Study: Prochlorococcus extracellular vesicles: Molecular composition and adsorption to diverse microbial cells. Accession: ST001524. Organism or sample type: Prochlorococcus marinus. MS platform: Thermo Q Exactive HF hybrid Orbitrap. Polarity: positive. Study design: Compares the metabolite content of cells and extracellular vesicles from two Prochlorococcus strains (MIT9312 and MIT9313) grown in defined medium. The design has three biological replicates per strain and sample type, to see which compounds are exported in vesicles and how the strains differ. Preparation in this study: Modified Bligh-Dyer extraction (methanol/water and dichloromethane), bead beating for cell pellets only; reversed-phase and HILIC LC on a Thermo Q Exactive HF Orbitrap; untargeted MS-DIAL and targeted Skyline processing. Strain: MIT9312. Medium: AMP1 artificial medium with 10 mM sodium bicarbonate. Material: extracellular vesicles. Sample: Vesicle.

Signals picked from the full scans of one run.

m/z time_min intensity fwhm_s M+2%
167.061 21.93 4.3e4 48 -
114.075 21.93 4.0e4 11 -
135.077 21.93 3.9e4 17 -
102.067 21.94 3.2e5 431 -
103.051 21.94 8.7e4 230 -
113.035 21.94 4.0e4 15 -
176.093 21.96 3.4e5 422 -
452.843 21.96 1.8e5 52 -
228.069 21.96 9.6e4 234 -
101.035 21.96 9.3e4 222 -
115.095 21.96 7.4e4 292 -
635.785 21.96 4.6e4 24 -
572.788 21.97 1.3e5 101 -
515.840 21.97 1.2e5 166 -
438.864 21.97 9.2e4 111 -
670.765 21.99 7.9e4 93 -
95.050 21.99 4.2e4 56 -
692.745 22.02 7.4e4 29 -
96.045 22.05 1.8e5 609 -
111.056 22.07 4.6e5 492 -
136.087 22.07 4.0e5 766 8
134.071 22.08 1.7e5 460 -
380.917 22.10 1.0e5 156 -
115.061 22.10 5.1e4 6 -
111.079 22.10 4.2e4 8 -
395.892 22.11 1.8e5 39 -
474.823 22.11 1.6e5 26 -
196.017 22.11 8.6e4 129 -
236.128 22.11 3.8e4 7 -
676.768 22.13 1.3e5 99 -
147.113 22.13 4.6e4 37 -
314.002 22.15 4.4e4 30 -
175.098 22.16 1.3e5 527 -
381.913 22.18 9.3e4 141 -
578.793 22.18 8.1e4 41 -
153.113 22.18 4.8e4 9 -
158.027 22.18 3.9e4 13 -
281.938 22.19 1.4e5 57 -
714.729 22.19 8.9e4 20 -
678.766 22.19 4.9e4 35 -
256.899 22.21 4.9e4 26 -
210.072 22.21 4.5e4 23 -
344.935 22.21 4.1e4 23 -
458.848 22.22 3.8e5 30 17
496.804 22.22 1.2e5 23 -
324.962 22.22 7.2e4 51 -
818.701 22.22 4.1e4 5 -
207.073 22.22 3.9e4 20 -
400.904 22.22 3.9e4 18 -
698.754 22.24 1.2e5 16 -
464.894 22.24 6.8e4 43 -
537.820 22.24 4.9e4 25 -
521.845 22.26 8.0e4 28 -
299.949 22.26 5.4e4 50 -
322.965 22.27 4.6e5 64 -
128.118 22.27 1.5e5 5 -
149.071 22.27 4.1e4 25 -
117.066 22.29 4.5e5 119 -
154.097 22.29 4.3e5 184 -
87.092 22.29 3.8e5 4 -
128.082 22.29 3.5e5 294 -
130.098 22.29 3.3e5 4 -
131.082 22.29 3.3e5 4 -
168.113 22.29 3.2e5 4 -
143.081 22.29 3.2e5 4 -
151.098 22.29 2.9e5 337 -
170.092 22.29 2.9e5 4 -
142.098 22.29 2.8e5 7 -
166.097 22.29 2.7e5 434 -
163.098 22.29 2.4e5 470 -
156.077 22.29 2.4e5 251 -
158.922 22.29 2.1e5 53 -
184.108 22.29 2.1e5 4 -
167.093 22.29 2.1e5 198 -
181.108 22.29 1.9e5 4 -
156.113 22.29 1.9e5 6 -
179.093 22.29 1.9e5 329 -
104.082 22.29 1.8e5 19 -
148.087 22.29 1.8e5 453 -
146.092 22.29 1.8e5 4 -
155.093 22.29 1.8e5 51 -
169.108 22.29 1.8e5 4 -
157.108 22.29 1.7e5 4 -
173.082 22.29 1.6e5 7 -
129.066 22.29 1.6e5 279 -
129.102 22.29 1.6e5 4 -
155.081 22.29 1.6e5 92 -
113.108 22.29 1.4e5 4 -
158.092 22.29 1.3e5 128 -
141.077 22.29 1.3e5 278 -
127.098 22.29 1.2e5 59 -
259.964 22.29 1.2e5 52 -
178.098 22.29 1.1e5 182 -
159.113 22.29 1.1e5 5 -
132.077 22.29 1.0e5 4 -
165.077 22.29 1.0e5 174 -
196.108 22.29 9.6e4 8 -
180.113 22.29 9.2e4 8 -
177.114 22.29 8.4e4 287 -
209.103 22.29 8.2e4 6 -
117.103 22.29 7.6e4 16 -
155.118 22.29 7.3e4 24 -
169.072 22.29 6.9e4 103 -
146.118 22.29 6.0e4 41 -
171.088 22.29 5.9e4 42 -
176.082 22.29 5.5e4 16 -
402.899 22.29 5.1e4 45 -
162.103 22.29 4.9e4 79 -
192.088 22.29 4.8e4 12 -
159.066 22.29 4.0e4 13 -
174.077 22.29 3.9e4 9 -
594.783 22.30 5.5e4 19 -
137.980 22.30 5.0e4 41 -
417.874 22.32 7.6e4 41 -
543.826 22.32 5.0e4 42 -
736.713 22.32 5.0e4 11 -
249.185 22.32 4.5e4 108 -
622.760 22.33 5.1e4 34 -
338.902 22.35 7.6e4 28 -
401.898 22.37 2.8e5 46 -
480.828 22.37 2.5e5 43 -
278.881 22.37 2.0e5 30 -
360.884 22.37 1.9e5 43 -
297.916 22.37 1.6e5 73 -
578.807 22.37 1.2e5 21 -
600.789 22.37 1.1e5 40 -
319.897 22.37 8.8e4 52 -
323.967 22.37 7.5e4 52 -
616.764 22.37 7.1e4 20 -
384.927 22.37 5.8e4 46 -
197.117 22.37 3.8e4 11 -
360.871 22.38 4.6e4 44 -
736.721 22.38 4.4e4 10 -
257.930 22.38 4.3e4 44 -
403.895 22.38 3.8e4 23 -
398.828 22.40 5.7e4 42 -
300.863 22.40 5.2e4 38 -
399.870 22.40 4.3e4 32 -
518.786 22.41 4.6e4 37 -
482.828 22.41 4.0e4 26 -
502.808 22.43 1.1e5 33 -
238.894 22.44 4.5e4 20 -
160.133 22.44 4.4e4 128 -
86.072 22.48 3.9e5 69 -
480.844 22.52 8.2e4 31 -
202.973 22.52 6.4e4 45 -
423.880 22.52 5.1e4 40 -
442.792 22.52 4.2e4 17 -
172.133 22.54 3.9e4 36 -
98.061 22.55 1.0e5 294 -
133.061 22.57 4.3e4 20 -
241.952 22.57 3.9e4 19 -
232.119 22.59 4.8e4 31 -
107.061 22.59 4.3e4 50 -
87.056 22.62 5.6e5 328 -
128.118 22.62 2.6e5 4 -
420.809 22.62 4.9e4 31 -
540.768 22.62 4.6e4 31 -
122.097 22.62 4.5e4 20 -
322.845 22.63 4.1e4 12 -
340.843 22.65 4.5e4 33 -
113.046 22.65 3.8e4 29 -
100.051 22.66 4.0e5 448 -
90.092 22.68 5.1e5 776 -
304.922 22.68 6.3e4 44 -
524.792 22.70 1.1e5 33 -
383.894 22.70 7.9e4 40 -
305.918 22.70 6.9e4 44 -
158.027 22.70 4.6e4 30 -
89.080 22.70 3.9e4 11 -
100.059 22.70 3.9e4 41 -
404.835 22.71 1.7e5 37 -
144.102 22.71 4.4e4 47 -
303.921 22.73 4.2e5 48 -
720.747 22.73 8.8e4 39 -
742.735 22.74 6.2e4 26 -
840.702 22.74 4.0e4 33 -
219.983 22.76 4.1e4 19 -
382.853 22.78 1.5e5 42 -
486.876 22.78 4.3e4 37 -
210.072 22.78 4.1e4 28 -
382.866 22.86 4.0e5 42 -
217.950 22.86 3.4e5 46 -
426.816 22.86 1.5e5 31 -
622.781 22.86 7.3e4 29 -
201.973 22.87 5.0e5 49 -
324.869 22.87 2.5e5 33 -
325.903 22.87 2.2e5 42 -
221.023 22.87 1.5e5 46 -
502.825 22.87 1.3e5 28 -
302.887 22.87 1.1e5 40 -
546.775 22.87 7.9e4 22 -
341.880 22.87 7.6e4 40 -
568.759 22.87 7.2e4 8 -
466.811 22.87 6.3e4 17 -
281.946 22.87 5.8e4 41 -
524.808 22.87 5.3e4 7 -
666.736 22.87 5.1e4 6 -
644.758 22.87 4.7e4 20 -
802.659 22.87 4.2e4 8 -
